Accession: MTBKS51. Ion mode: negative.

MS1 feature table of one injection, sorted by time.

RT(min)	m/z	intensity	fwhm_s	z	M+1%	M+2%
12.24	206.971	1.5e1	8	-	-	-
12.24	265.143	1.2e1	4	-	-	-
12.25	123.903	8.1e0	6	-	-	-
12.26	135.895	8.1e0	5	-	-	-
12.27	200.852	1.2e1	3	-	-	-
12.27	445.236	1.1e1	6	-	-	-
12.27	134.987	9.4e0	10	-	-	-
12.27	217.851	7.1e0	3	-	-	-
12.28	118.991	9.9e0	5	-	-	-
12.28	163.844	8.1e0	3	-	-	-
12.29	168.837	1.4e1	6	-	-	-
12.29	161.862	1.1e1	7	-	-	-
12.30	485.283	2.3e1	5	-	-	-
12.30	118.929	1.4e1	6	-	-	-
12.30	134.892	3.5e1	12	-	-	-
12.31	179.844	6.1e0	4	-	-	-
12.32	112.986	6.1e0	3	-	-	-
12.33	173.868	1.6e1	9	-	-	-
12.33	486.309	8.2e0	4	-	-	-
12.35	117.927	3.4e1	22	-	-	-
12.35	125.928	1.8e1	14	-	-	-
12.35	381.235	7.7e0	3	-	-	-
12.35	127.873	1.7e1	5	-	-	-
12.36	199.848	1.7e1	3	-	-	-
12.37	118.925	1.1e1	3	-	-	-
12.37	174.864	1.0e1	8	-	-	-
12.37	142.938	5.1e0	6	-	-	-
12.38	159.875	1.0e1	4	-	-	-
12.40	197.806	1.8e1	4	-	-	-
12.41	162.839	1.9e1	8	-	-	-
12.41	160.846	2.3e1	9	-	-	-
12.41	172.829	2.1e1	11	-	-	-
12.42	102.946	2.6e1	13	-	-	-
12.42	195.812	1.8e1	11	-	-	-
12.42	146.934	1.0e1	9	-	-	-
12.42	157.865	6.4e0	6	-	-	-
12.44	173.875	1.2e1	7	-	-	-
12.45	118.934	9.6e0	4	-	-	-
12.45	112.984	9.2e0	7	-	-	-
12.46	168.835	1.7e1	6	-	-	-
